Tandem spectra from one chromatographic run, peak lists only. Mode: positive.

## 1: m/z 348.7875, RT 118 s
<mz_array>152.142 172.828 180.941 195.235 209.078 212.854 214.851 222.274 223.250 254.985 256.810 284.785 297.305 345.089</mz_array>
<intensity_array>0.053 0.056 0.060 0.067 0.060 1.000 0.454 0.053 0.053 0.083 0.070 0.060 0.060 0.055</intensity_array>

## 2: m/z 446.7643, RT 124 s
<mz_array>174.896 203.050 212.852 212.931 214.852 234.835 250.800</mz_array>
<intensity_array>0.106 0.023 1.000 0.034 0.359 0.022 0.022</intensity_array>

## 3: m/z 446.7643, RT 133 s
<mz_array>174.897 176.892 212.852 214.850</mz_array>
<intensity_array>0.139 0.038 1.000 0.251</intensity_array>

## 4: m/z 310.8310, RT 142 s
<mz_array>110.065 110.133 118.921 118.992 123.976 125.093 132.889 175.046 182.114 184.918 187.103 212.849 221.134 230.925</mz_array>
<intensity_array>1.000 0.110 0.545 0.078 0.078 0.081 0.133 0.070 0.081 0.071 0.084 0.274 0.079 0.071</intensity_array>

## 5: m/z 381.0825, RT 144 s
<mz_array>110.069 110.103 112.113 129.135 146.055 186.924 186.970 260.129 271.252 279.889 282.868 301.365 308.040 333.137</mz_array>
<intensity_array>0.516 0.236 0.191 1.000 0.309 0.148 0.078 0.073 0.074 0.074 0.174 0.074 0.073 0.109</intensity_array>

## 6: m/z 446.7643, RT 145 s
<mz_array>155.113 156.891 164.142 174.894 176.897 183.929 192.069 212.853 212.931 213.037 214.852 216.847 288.834 293.812</mz_array>
<intensity_array>0.023 0.037 0.027 0.119 0.033 0.051 0.039 1.000 0.031 0.025 0.357 0.044 0.021 0.025</intensity_array>

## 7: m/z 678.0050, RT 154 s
<mz_array>134.983 136.061 212.849 216.908 232.080 234.959 292.819 312.056 312.931 330.062 330.768 330.940 350.009 410.910</mz_array>
<intensity_array>0.128 0.187 0.408 0.215 0.102 0.094 0.103 0.220 0.234 0.413 0.114 1.000 0.262 0.233</intensity_array>

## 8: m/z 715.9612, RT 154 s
<mz_array>156.887 167.084 174.896 212.843 250.093 252.902 254.857 270.917 350.010 350.889 368.897 370.895 386.906 485.926</mz_array>
<intensity_array>0.515 0.168 0.499 0.250 0.238 0.151 0.258 0.142 0.219 0.185 1.000 0.125 0.255 0.215</intensity_array>

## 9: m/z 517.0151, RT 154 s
<mz_array>112.094 127.035 131.084 174.894 194.183 200.200 206.095 207.975 212.858 304.855 336.779 338.846 368.729 396.996</mz_array>
<intensity_array>0.409 0.083 0.274 1.000 0.130 0.199 0.260 0.088 0.102 0.147 0.164 0.197 0.076 0.068</intensity_array>

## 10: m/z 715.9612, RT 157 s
<mz_array>126.972 156.885 174.896 236.851 251.105 252.912 288.931 350.884 368.898 370.885 405.972 406.967 450.866 485.935</mz_array>
<intensity_array>0.307 1.000 0.572 0.663 0.261 0.489 0.981 0.720 0.889 0.272 0.318 0.272 0.284 0.392</intensity_array>

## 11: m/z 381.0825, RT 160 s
<mz_array>105.069 108.044 109.030 112.114 136.058 140.951 186.910 194.963 199.120 202.910 204.072 220.916 228.926 282.881</mz_array>
<intensity_array>0.131 0.095 0.097 0.160 0.147 0.078 0.055 0.108 0.052 0.228 0.099 1.000 0.100 0.094</intensity_array>

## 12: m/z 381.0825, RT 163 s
<mz_array>100.071 112.113 113.111 136.064 173.085 174.052 200.925 202.908 202.990 216.913 220.914 232.868 282.162 282.888</mz_array>
<intensity_array>0.114 0.993 0.171 0.145 0.141 0.285 0.365 1.000 0.122 0.122 0.394 0.440 0.130 0.110</intensity_array>

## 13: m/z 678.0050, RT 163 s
<mz_array>136.063 176.992 212.849 214.945 216.909 312.052 312.929 313.047 330.061 330.939 348.956 350.006 410.899 447.991</mz_array>
<intensity_array>0.182 0.179 0.361 0.274 0.293 0.612 0.397 0.343 0.361 1.000 0.228 0.151 0.277 0.381</intensity_array>

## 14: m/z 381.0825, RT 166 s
<mz_array>110.057 112.072 112.113 127.089 152.902 186.910 202.915 220.918 232.864 237.996 262.887 264.887 282.866 366.764</mz_array>
<intensity_array>0.323 0.271 1.000 0.243 0.261 0.188 0.414 0.355 0.272 0.138 0.142 0.113 0.775 0.281</intensity_array>

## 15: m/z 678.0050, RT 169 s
<mz_array>129.136 136.059 174.017 174.888 216.909 232.078 232.962 312.055 312.930 313.042 330.063 330.942 350.010 368.017</mz_array>
<intensity_array>0.323 0.281 0.193 0.232 0.557 0.210 0.240 0.621 0.311 0.217 0.344 1.000 0.276 0.210</intensity_array>

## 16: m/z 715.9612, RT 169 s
<mz_array>156.886 174.894 236.849 247.742 250.098 254.902 288.927 350.012 368.892 369.007 370.896 405.962 448.837 503.949</mz_array>
<intensity_array>0.381 1.000 0.366 0.245 0.399 0.266 0.326 0.366 0.443 0.238 0.574 0.242 0.218 0.292</intensity_array>

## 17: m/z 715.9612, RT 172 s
<mz_array>136.059 156.885 174.899 176.899 236.850 252.906 270.914 350.889 368.899 387.955 406.836 425.956 464.738 505.943</mz_array>
<intensity_array>0.216 1.000 0.333 0.128 0.123 0.206 0.263 0.143 0.306 0.107 0.122 0.154 0.129 0.113</intensity_array>

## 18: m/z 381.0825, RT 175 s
<mz_array>107.092 112.109 126.021 152.066 184.827 184.898 186.918 202.912 204.901 215.862 216.893 220.925 222.991 282.871</mz_array>
<intensity_array>0.156 0.513 0.457 0.355 0.345 0.196 0.352 1.000 0.170 0.479 0.266 0.635 0.240 0.288</intensity_array>

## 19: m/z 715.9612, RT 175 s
<mz_array>156.886 174.894 176.889 236.845 252.905 288.919 368.008 368.901 370.907 386.903 405.969 464.911 485.944 503.936</mz_array>
<intensity_array>0.504 0.237 0.316 0.334 0.656 0.592 0.291 1.000 0.250 0.224 0.682 0.223 0.183 0.194</intensity_array>

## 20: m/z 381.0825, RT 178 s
<mz_array>112.115 129.134 141.076 152.073 155.075 164.050 194.975 202.906 203.930 215.862 220.919 226.920 227.868 306.875</mz_array>
<intensity_array>0.256 0.174 0.147 0.234 0.152 0.195 0.302 1.000 0.073 0.157 0.895 0.102 0.112 0.342</intensity_array>

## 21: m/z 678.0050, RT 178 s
<mz_array>134.987 136.063 174.022 216.909 250.093 298.897 312.048 312.936 330.070 330.938 350.008 368.016 410.909 447.988</mz_array>
<intensity_array>0.377 0.907 0.419 0.699 0.687 0.308 0.997 0.449 0.420 1.000 0.455 0.434 0.457 0.752</intensity_array>

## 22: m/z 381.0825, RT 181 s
<mz_array>112.118 118.063 133.099 182.993 184.908 186.059 202.915 220.922 221.841 231.854 243.127 274.939 282.871 306.159</mz_array>
<intensity_array>0.388 0.079 0.162 0.079 0.104 0.302 0.258 1.000 0.073 0.350 0.155 0.140 0.195 0.098</intensity_array>

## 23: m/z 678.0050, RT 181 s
<mz_array>118.077 136.064 215.074 216.908 232.146 312.051 312.927 314.934 330.063 330.940 350.001 368.024 410.905 447.977</mz_array>
<intensity_array>0.346 0.595 0.188 0.639 0.345 1.000 0.640 0.176 0.564 0.906 0.506 0.574 0.344 0.189</intensity_array>

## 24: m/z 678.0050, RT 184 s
<mz_array>136.063 173.067 174.015 216.905 250.096 312.048 312.931 330.059 330.934 331.951 348.948 368.007 410.906 660.409</mz_array>
<intensity_array>0.517 0.258 0.317 0.735 0.318 0.358 0.603 1.000 0.734 0.209 0.251 0.182 0.390 0.211</intensity_array>

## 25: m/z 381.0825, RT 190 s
<mz_array>120.949 126.069 129.142 130.140 136.064 164.875 176.945 196.871 199.084 202.907 220.918 244.921 282.876 304.833</mz_array>
<intensity_array>0.209 0.175 0.405 0.321 0.731 0.242 0.203 0.149 0.136 0.979 1.000 0.168 0.349 0.175</intensity_array>

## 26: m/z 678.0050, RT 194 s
<mz_array>136.059 176.994 203.230 214.071 216.909 232.959 312.052 330.063 330.940 332.930 410.912 468.045 600.759 671.182</mz_array>
<intensity_array>0.217 0.234 0.189 0.243 0.219 0.196 0.424 0.556 1.000 0.217 0.202 0.200 0.176 0.208</intensity_array>

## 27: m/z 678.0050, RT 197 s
<mz_array>216.911 216.945 218.905 251.090 312.048 330.059 330.934 331.063 331.935 338.839 350.001 405.824 410.887 546.939</mz_array>
<intensity_array>0.373 0.265 0.424 0.286 0.750 1.000 0.919 0.271 0.277 0.250 0.596 0.318 0.274 0.234</intensity_array>

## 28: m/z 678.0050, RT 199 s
<mz_array>174.015 214.954 216.906 312.044 312.923 313.924 330.058 330.938 333.939 350.009 351.996 368.021 410.906 467.017</mz_array>
<intensity_array>0.302 0.188 0.223 0.250 0.438 0.153 0.273 1.000 0.534 0.371 0.199 0.473 0.383 0.180</intensity_array>

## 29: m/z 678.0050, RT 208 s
<mz_array>134.984 136.060 167.093 214.949 216.911 296.863 312.050 312.930 330.070 330.948 410.913 439.981 455.674 491.843</mz_array>
<intensity_array>0.306 0.415 0.248 0.301 0.501 0.317 0.384 0.338 0.364 1.000 0.409 0.174 0.178 0.201</intensity_array>

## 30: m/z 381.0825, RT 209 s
<mz_array>112.111 115.096 115.138 119.032 176.095 194.967 198.945 200.924 202.906 220.921 221.238 232.869 296.775 351.945</mz_array>
<intensity_array>1.000 0.142 0.085 0.483 0.171 0.290 0.205 0.129 0.316 0.188 0.080 0.452 0.238 0.447</intensity_array>

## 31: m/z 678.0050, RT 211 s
<mz_array>112.042 129.104 136.062 167.095 216.901 270.031 288.051 312.058 330.065 331.066 410.911 412.893 447.967 531.771</mz_array>
<intensity_array>0.221 0.271 0.220 0.244 0.258 0.249 0.267 0.638 1.000 0.271 0.355 0.291 0.445 0.300</intensity_array>

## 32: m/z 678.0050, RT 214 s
<mz_array>159.077 216.907 250.086 282.899 294.919 299.889 312.044 330.060 330.942 333.949 350.015 352.040 367.994 502.003</mz_array>
<intensity_array>0.160 0.654 0.306 0.142 0.283 0.169 0.369 1.000 0.372 0.382 0.648 0.141 0.581 0.288</intensity_array>

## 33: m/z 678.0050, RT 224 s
<mz_array>134.987 136.055 214.947 277.123 312.059 312.926 330.942 331.075 368.026 370.021 409.794 410.903 450.974 595.318</mz_array>
<intensity_array>0.225 0.326 0.346 0.195 0.208 1.000 0.626 0.474 0.326 0.186 0.186 0.967 0.280 0.209</intensity_array>

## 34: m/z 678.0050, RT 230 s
<mz_array>110.068 134.983 136.054 174.013 205.151 214.077 216.910 312.064 330.063 330.920 330.963 332.943 418.804 447.977</mz_array>
<intensity_array>0.212 0.211 0.233 0.327 0.234 0.160 0.478 0.419 1.000 0.267 0.187 0.235 0.166 0.417</intensity_array>

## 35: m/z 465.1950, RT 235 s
<mz_array>251.087 254.089 255.095 265.068 281.104 283.128 297.095 309.135 310.144 311.150 327.148 375.110 390.120 447.188</mz_array>
<intensity_array>0.172 0.298 0.263 0.163 1.000 0.349 0.160 0.239 0.707 0.201 0.333 0.257 0.516 0.186</intensity_array>

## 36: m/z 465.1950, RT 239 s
<mz_array>136.050 162.065 255.091 281.106 282.107 283.123 284.119 297.101 299.109 310.141 313.078 329.075 375.110 390.122</mz_array>
<intensity_array>0.340 0.252 0.496 1.000 0.299 0.652 0.268 0.316 0.233 0.958 0.205 0.231 0.214 0.264</intensity_array>

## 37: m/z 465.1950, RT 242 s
<mz_array>213.084 255.093 281.107 282.111 283.128 297.097 298.101 309.137 310.142 311.837 329.078 362.092 375.113 390.120</mz_array>
<intensity_array>0.277 0.310 0.967 0.632 0.365 0.440 0.249 0.771 0.754 0.259 0.247 0.322 0.559 1.000</intensity_array>

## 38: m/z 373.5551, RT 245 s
<mz_array>108.047 109.056 120.042 124.040 136.061 137.062 147.063 160.072 202.918 205.068 214.074 240.089 266.830 280.886</mz_array>
<intensity_array>0.718 0.155 0.184 0.306 1.000 0.411 0.204 0.190 0.143 0.454 0.181 0.142 0.151 0.409</intensity_array>

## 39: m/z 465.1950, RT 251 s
<mz_array>110.065 125.018 131.041 136.056 162.068 224.082 225.876 253.115 281.105 309.132 310.148 329.121 390.126 404.154</mz_array>
<intensity_array>0.633 0.534 0.479 0.481 0.919 0.427 0.473 0.523 1.000 0.882 0.367 0.533 0.506 0.463</intensity_array>

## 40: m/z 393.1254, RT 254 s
<mz_array>136.050 162.065 168.021 222.080 223.075 241.099 253.109 254.876 283.113 286.049 297.100 301.043 310.143 331.082</mz_array>
<intensity_array>1.000 0.164 0.143 0.421 0.162 0.167 0.153 0.167 0.272 0.181 0.286 0.195 0.338 0.227</intensity_array>

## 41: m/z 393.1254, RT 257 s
<mz_array>120.056 136.054 147.059 150.048 180.065 181.071 199.071 277.081 281.104 285.043 297.108 302.039 313.842 329.068</mz_array>
<intensity_array>0.203 1.000 0.248 0.169 0.164 0.171 0.240 0.199 0.233 0.245 0.290 0.318 0.194 0.358</intensity_array>

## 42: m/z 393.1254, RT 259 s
<mz_array>109.073 136.055 164.083 226.028 227.078 253.110 254.111 268.094 280.094 282.115 285.046 301.055 302.050 311.146</mz_array>
<intensity_array>0.108 1.000 0.121 0.097 0.099 0.166 0.199 0.118 0.107 0.359 0.159 0.109 0.312 0.139</intensity_array>

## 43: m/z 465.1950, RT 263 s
<mz_array>145.070 146.039 253.098 279.090 281.104 282.107 283.121 297.098 309.139 312.151 359.106 362.092 374.288 416.125</mz_array>
<intensity_array>0.175 0.174 0.262 0.160 1.000 0.460 0.177 0.242 0.186 0.202 0.130 0.137 0.154 0.162</intensity_array>

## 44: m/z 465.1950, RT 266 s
<mz_array>165.094 240.104 281.107 282.122 283.118 284.107 297.098 309.139 310.140 312.164 313.079 375.115 390.120 416.135</mz_array>
<intensity_array>0.118 0.117 1.000 0.202 0.174 0.129 0.209 0.539 0.344 0.133 0.138 0.163 0.126 0.174</intensity_array>

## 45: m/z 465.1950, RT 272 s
<mz_array>133.038 145.034 178.069 208.858 232.865 253.074 255.081 265.067 281.111 282.108 309.132 310.136 311.152 359.109</mz_array>
<intensity_array>0.270 0.321 0.220 0.378 0.235 0.345 0.257 0.445 0.803 0.331 1.000 0.756 0.826 0.296</intensity_array>

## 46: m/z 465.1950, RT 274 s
<mz_array>150.048 183.964 236.076 239.096 253.103 280.100 281.108 294.122 297.099 304.788 305.799 309.133 310.140 375.106</mz_array>
<intensity_array>0.244 0.274 0.296 0.191 0.222 0.548 0.532 0.186 0.198 0.279 0.396 1.000 0.759 0.706</intensity_array>

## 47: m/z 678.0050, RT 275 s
<mz_array>115.059 136.065 214.076 216.897 272.014 312.917 330.935 368.024 410.897 464.139 508.675 513.964 540.704 565.252</mz_array>
<intensity_array>0.213 0.220 0.441 0.457 0.171 0.263 1.000 0.192 0.236 0.203 0.350 0.161 0.258 0.255</intensity_array>

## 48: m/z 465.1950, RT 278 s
<mz_array>119.058 198.962 216.894 238.087 270.792 281.105 300.891 309.137 310.143 325.155 329.840 350.772 375.107 405.126</mz_array>
<intensity_array>0.372 0.273 0.140 0.182 0.286 1.000 0.149 0.244 0.590 0.146 0.310 0.257 0.144 0.189</intensity_array>

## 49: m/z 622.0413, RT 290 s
<mz_array>119.032 136.061 136.121 136.150 137.070 239.777 353.095 410.037 411.849 413.146 413.264 456.843 475.052 588.237</mz_array>
<intensity_array>0.140 1.000 0.068 0.041 0.138 0.021 0.024 0.024 0.040 0.071 0.037 0.138 0.035 0.024</intensity_array>

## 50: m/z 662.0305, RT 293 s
<mz_array>119.009 120.963 129.135 198.974 200.930 235.008 254.065 266.952 296.957 314.958 330.050 331.069 379.974 544.770</mz_array>
<intensity_array>0.392 0.520 0.301 0.364 0.746 0.286 0.470 0.328 0.777 1.000 0.682 0.311 0.347 0.542</intensity_array>

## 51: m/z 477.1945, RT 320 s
<mz_array>162.063 227.096 253.068 255.085 280.084 281.106 282.120 297.098 310.145 328.138 331.081 459.188 460.177 461.182</mz_array>
<intensity_array>0.190 0.249 0.225 0.233 0.225 1.000 0.246 0.862 0.839 0.197 0.212 0.543 0.286 0.348</intensity_array>

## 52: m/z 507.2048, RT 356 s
<mz_array>136.064 281.101 283.121 309.130 310.140 312.051 313.115 327.147 328.148 329.149 363.148 391.107 402.124 420.141</mz_array>
<intensity_array>0.809 0.261 0.330 0.402 1.000 0.479 0.310 0.445 0.524 0.297 0.313 0.604 0.345 0.480</intensity_array>

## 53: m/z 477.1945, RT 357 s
<mz_array>140.048 211.097 253.093 267.072 279.081 281.103 282.100 294.801 297.092 308.123 309.131 326.212 328.143 362.833</mz_array>
<intensity_array>0.600 0.344 0.244 0.161 0.138 1.000 0.274 0.281 0.323 0.188 0.317 0.180 0.202 0.169</intensity_array>

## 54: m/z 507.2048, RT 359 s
<mz_array>100.097 115.092 136.062 263.090 281.101 282.098 283.116 284.116 310.144 327.147 328.157 402.129 420.137 459.190</mz_array>
<intensity_array>0.750 0.265 0.462 0.264 0.414 0.366 0.363 0.234 0.902 0.658 0.927 1.000 0.801 0.307</intensity_array>

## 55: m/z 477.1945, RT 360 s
<mz_array>121.046 144.117 165.080 213.003 227.060 253.091 254.110 281.102 282.119 283.120 309.136 310.138 375.104 459.179</mz_array>
<intensity_array>0.204 0.169 0.164 0.285 0.145 0.277 0.120 1.000 0.216 0.162 0.355 0.187 0.134 0.147</intensity_array>

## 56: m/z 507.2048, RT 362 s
<mz_array>100.095 136.062 281.107 282.094 283.122 284.119 310.141 311.150 327.144 328.149 402.125 404.108 420.133 421.133</mz_array>
<intensity_array>0.358 0.554 0.314 0.187 0.205 0.163 1.000 0.404 0.317 0.829 0.320 0.151 0.751 0.197</intensity_array>

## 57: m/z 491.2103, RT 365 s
<mz_array>100.100 101.106 253.081 266.079 281.104 282.114 283.118 284.128 291.121 309.139 310.141 311.136 338.845 473.196</mz_array>
<intensity_array>1.000 0.077 0.099 0.090 0.346 0.084 0.094 0.102 0.080 0.235 0.307 0.086 0.065 0.151</intensity_array>

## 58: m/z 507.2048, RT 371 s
<mz_array>136.061 239.179 270.109 283.119 299.103 308.131 310.141 311.132 327.146 328.143 387.108 403.117 420.129 462.175</mz_array>
<intensity_array>0.302 0.304 0.170 0.243 0.146 0.222 0.938 0.303 0.232 0.335 0.160 0.189 1.000 0.158</intensity_array>

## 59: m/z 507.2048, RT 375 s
<mz_array>120.042 136.059 182.925 281.101 309.146 312.045 328.145 329.063 336.126 343.170 376.109 403.129 420.129 456.749</mz_array>
<intensity_array>0.119 1.000 0.229 0.150 0.367 0.171 0.545 0.110 0.183 0.152 0.186 0.149 0.108 0.129</intensity_array>

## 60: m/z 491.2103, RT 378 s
<mz_array>100.102 116.036 189.075 202.200 240.057 282.105 295.156 309.133 309.197 361.129 377.124 380.815 473.184 474.207</mz_array>
<intensity_array>1.000 0.095 0.079 0.080 0.106 0.474 0.096 0.655 0.086 0.060 0.233 0.275 0.192 0.103</intensity_array>

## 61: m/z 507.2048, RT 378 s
<mz_array>136.063 136.925 285.126 310.139 328.157 329.060 330.788 342.159 364.074 369.806 375.110 377.918 381.169 420.151</mz_array>
<intensity_array>1.000 0.187 0.076 0.079 0.204 0.138 0.175 0.145 0.196 0.080 0.151 0.073 0.181 0.083</intensity_array>

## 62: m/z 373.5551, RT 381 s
<mz_array>108.044 110.067 119.030 124.039 136.063 136.147 150.051 176.068 208.902 222.063 240.086 262.876 270.936 288.827</mz_array>
<intensity_array>0.187 0.069 0.068 0.120 1.000 0.064 0.076 0.091 0.220 0.076 0.157 0.127 0.150 0.098</intensity_array>

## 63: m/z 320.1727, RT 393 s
<mz_array>100.046 100.078 116.045 118.088 134.895 142.946 145.064 152.902 186.908 199.237 202.910 204.962 208.838 211.810</mz_array>
<intensity_array>0.346 0.075 0.093 0.108 0.191 0.130 0.135 0.201 0.329 0.076 1.000 0.269 0.068 0.085</intensity_array>

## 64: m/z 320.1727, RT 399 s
<mz_array>106.989 109.065 118.083 119.139 119.859 125.067 130.903 140.954 152.904 184.895 202.912 203.095 216.868 220.923</mz_array>
<intensity_array>0.176 0.052 0.227 0.111 0.077 0.067 0.276 0.368 0.236 0.338 1.000 0.051 0.077 0.907</intensity_array>

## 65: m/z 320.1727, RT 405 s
<mz_array>100.048 117.071 118.948 131.084 159.892 179.111 183.907 184.894 200.919 202.909 202.982 203.982 220.920 256.827</mz_array>
<intensity_array>0.102 0.062 0.053 0.073 0.093 0.251 0.243 0.056 0.098 1.000 0.040 0.055 0.466 0.062</intensity_array>

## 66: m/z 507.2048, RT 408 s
<mz_array>136.060 283.124 284.251 285.103 299.103 310.139 311.140 328.170 349.094 351.832 375.094 389.121 403.120 404.120</mz_array>
<intensity_array>1.000 0.265 0.191 0.245 0.393 0.551 0.293 0.390 0.262 0.364 0.200 0.239 0.187 0.209</intensity_array>

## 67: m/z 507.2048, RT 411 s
<mz_array>133.080 136.059 152.062 178.001 235.137 282.109 310.138 311.168 323.148 328.154 349.875 356.054 378.127 402.119</mz_array>
<intensity_array>0.160 1.000 0.231 0.382 0.125 0.376 0.772 0.173 0.231 0.199 0.126 0.168 0.309 0.141</intensity_array>

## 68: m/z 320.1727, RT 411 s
<mz_array>100.043 118.918 119.062 125.051 128.004 136.071 140.948 173.097 184.902 186.912 194.925 200.922 202.908 220.929</mz_array>
<intensity_array>0.221 0.260 0.657 0.576 0.239 0.264 0.298 0.433 0.231 0.389 0.142 0.171 1.000 0.371</intensity_array>

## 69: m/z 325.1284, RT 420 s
<mz_array>107.082 118.920 129.060 158.902 193.881 202.906 203.006 203.075 203.186 213.852 215.875 215.908 220.912 311.678</mz_array>
<intensity_array>0.045 0.035 0.172 0.154 0.123 1.000 0.030 0.048 0.082 0.031 0.061 0.044 0.159 0.024</intensity_array>

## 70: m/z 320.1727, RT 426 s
<mz_array>125.060 129.871 136.060 136.934 137.003 140.950 142.079 184.898 188.917 196.862 198.979 200.929 202.908 213.873</mz_array>
<intensity_array>0.299 0.200 0.780 0.454 0.169 0.893 0.444 0.208 0.172 0.359 0.339 0.137 1.000 0.289</intensity_array>

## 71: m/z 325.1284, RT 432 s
<mz_array>110.975 124.081 128.068 132.051 136.920 165.903 180.091 184.890 188.916 202.905 220.920 222.879 242.858 264.891</mz_array>
<intensity_array>0.411 0.060 0.277 0.045 0.254 0.113 0.123 0.261 0.070 1.000 0.142 0.214 0.172 0.053</intensity_array>

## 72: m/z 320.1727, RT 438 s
<mz_array>101.982 109.109 117.067 125.055 145.100 184.900 186.904 198.886 202.913 203.013 214.114 228.882 231.855 256.829</mz_array>
<intensity_array>0.292 0.108 0.252 0.150 0.317 0.061 0.093 0.109 1.000 0.058 0.053 0.582 0.062 0.162</intensity_array>

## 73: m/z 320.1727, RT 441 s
<mz_array>100.932 123.062 124.943 140.951 141.888 168.901 182.927 184.902 202.913 220.914 231.874 232.875 238.870 256.833</mz_array>
<intensity_array>0.148 0.128 0.249 0.794 0.087 0.175 0.146 0.710 1.000 0.535 0.418 0.168 0.131 0.527</intensity_array>

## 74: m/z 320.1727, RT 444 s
<mz_array>111.042 113.987 118.923 130.962 151.898 152.898 160.162 182.912 184.899 185.032 202.905 202.989 220.918 271.741</mz_array>
<intensity_array>0.255 0.153 0.392 0.136 0.091 0.103 0.100 0.377 0.179 0.328 1.000 0.112 0.500 0.119</intensity_array>

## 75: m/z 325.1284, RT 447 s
<mz_array>111.078 132.921 152.871 152.906 161.902 202.907 220.917 222.917 228.880 233.818 294.970 307.890</mz_array>
<intensity_array>0.037 0.238 0.291 0.133 0.128 1.000 0.242 0.128 0.028 0.034 0.027 0.032</intensity_array>

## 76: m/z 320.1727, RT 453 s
<mz_array>123.893 124.946 126.061 126.950 132.891 143.003 168.911 171.065 184.906 198.942 202.907 214.851 216.078 262.897</mz_array>
<intensity_array>0.278 0.190 0.287 0.073 0.114 0.059 0.084 0.198 0.678 0.075 1.000 0.237 0.187 0.278</intensity_array>

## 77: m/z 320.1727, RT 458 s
<mz_array>100.043 104.939 140.958 141.065 144.085 159.908 172.911 184.902 202.908 213.877 220.907 231.854 242.008 266.880</mz_array>
<intensity_array>0.143 0.331 0.259 0.242 0.251 0.120 0.138 0.271 1.000 0.087 0.219 0.101 0.095 0.138</intensity_array>

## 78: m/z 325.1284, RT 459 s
<mz_array>103.967 118.920 145.992 152.907 158.887 180.988 181.037 181.097 202.904 220.926 263.706 269.163</mz_array>
<intensity_array>0.101 0.145 0.629 0.605 0.286 0.129 0.073 0.076 1.000 0.698 0.101 0.072</intensity_array>

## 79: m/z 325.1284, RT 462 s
<mz_array>109.097 119.079 140.957 150.920 160.915 161.074 167.070 172.874 186.941 189.076 195.877 202.904 209.878 220.917</mz_array>
<intensity_array>0.521 0.187 0.546 0.583 0.171 0.284 0.265 0.179 0.275 0.195 0.254 1.000 0.204 0.321</intensity_array>

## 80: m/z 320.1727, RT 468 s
<mz_array>103.949 114.018 118.088 138.961 140.083 156.896 160.915 172.007 173.883 184.902 198.938 202.908 214.861 262.887</mz_array>
<intensity_array>0.150 0.055 0.340 0.266 0.075 0.097 0.106 0.074 0.291 0.352 0.323 1.000 0.118 0.234</intensity_array>

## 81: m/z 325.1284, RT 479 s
<mz_array>120.946 128.875 128.940 138.882 151.062 157.008 164.962 176.876 177.202 186.913 202.908 202.970 214.840 216.862</mz_array>
<intensity_array>0.029 0.097 0.082 0.126 0.150 0.311 0.116 0.116 0.050 0.160 1.000 0.045 0.165 0.078</intensity_array>

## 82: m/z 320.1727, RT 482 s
<mz_array>117.066 122.945 132.880 152.899 156.938 156.982 170.942 182.908 184.916 185.918 202.899 202.944 220.931 221.830</mz_array>
<intensity_array>0.673 0.142 0.573 0.165 0.569 0.142 0.120 0.177 0.193 0.176 1.000 0.116 0.253 0.266</intensity_array>

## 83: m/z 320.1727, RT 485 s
<mz_array>100.045 105.022 125.060 140.947 159.893 179.090 184.900 185.924 186.982 198.935 202.907 207.881 256.826 268.928</mz_array>
<intensity_array>0.182 0.128 0.718 0.318 0.079 0.167 0.502 0.122 0.138 0.105 1.000 0.079 0.167 0.079</intensity_array>

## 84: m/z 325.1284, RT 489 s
<mz_array>139.088 160.915 164.869 178.884 184.899 188.908 189.926 200.957 202.908 220.915 221.112 225.136 305.325 306.227</mz_array>
<intensity_array>0.230 0.167 0.099 0.055 0.273 0.300 0.156 0.063 1.000 0.098 0.151 0.046 0.161 0.049</intensity_array>

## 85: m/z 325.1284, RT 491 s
<mz_array>105.075 111.073 167.200 171.858 177.875 182.979 200.917 202.912 207.124 214.864 220.918 220.970 227.849 262.876</mz_array>
<intensity_array>0.073 0.097 0.073 0.286 0.095 0.077 0.334 1.000 0.076 0.429 0.621 0.080 0.130 0.406</intensity_array>

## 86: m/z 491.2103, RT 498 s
<mz_array>100.094 103.014 166.023 194.076 219.125 248.147 268.091 281.113 283.125 310.133 312.168 324.153 378.132 473.177</mz_array>
<intensity_array>0.422 0.174 0.072 0.134 1.000 0.085 0.111 0.260 0.067 0.073 0.253 0.082 0.095 0.190</intensity_array>

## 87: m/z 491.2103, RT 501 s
<mz_array>208.890 241.071 272.127 281.099 282.105 311.154 311.389 312.799 313.158 336.838 377.133 378.108 404.139 409.210</mz_array>
<intensity_array>0.149 0.670 0.256 1.000 0.165 0.484 0.197 0.232 0.188 0.221 0.342 0.243 0.152 0.167</intensity_array>

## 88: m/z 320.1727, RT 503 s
<mz_array>100.048 106.996 118.879 126.061 150.965 159.090 171.066 188.912 201.892 202.905 218.066 220.923 244.884 246.879</mz_array>
<intensity_array>0.342 0.350 0.058 0.209 0.066 0.126 0.274 0.388 0.205 1.000 0.122 0.143 0.274 0.417</intensity_array>

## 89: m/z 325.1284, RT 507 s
<mz_array>110.991 116.994 125.997 126.094 146.922 167.032 169.859 176.880 184.899 202.912 208.111 220.913 246.872 290.804</mz_array>
<intensity_array>0.201 0.191 0.823 0.147 0.522 0.234 0.307 0.506 0.164 1.000 0.395 0.614 0.828 0.560</intensity_array>

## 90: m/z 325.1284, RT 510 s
<mz_array>120.884 166.028 168.090 182.905 194.870 202.912 204.907 216.926 220.910 221.864 222.888 231.868 262.891 280.155</mz_array>
<intensity_array>0.408 0.213 0.085 0.131 0.725 1.000 0.086 0.087 0.075 0.661 0.117 0.063 0.108 0.101</intensity_array>

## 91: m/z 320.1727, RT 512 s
<mz_array>100.058 113.054 113.865 122.940 148.907 157.029 177.913 182.914 187.992 197.850 198.934 198.973 202.905 220.929</mz_array>
<intensity_array>0.377 0.290 0.161 0.569 0.411 0.557 0.633 0.292 0.110 0.140 0.689 0.451 1.000 0.525</intensity_array>

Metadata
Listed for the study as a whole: mouse, rat, dog, Homo sapiens
Instrument: 6530 QTOF
Sample: material: liver microsomes; time: 4 hours
Dataset: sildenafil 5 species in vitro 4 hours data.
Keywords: sildeanfil, meatoblism, 5 speicis
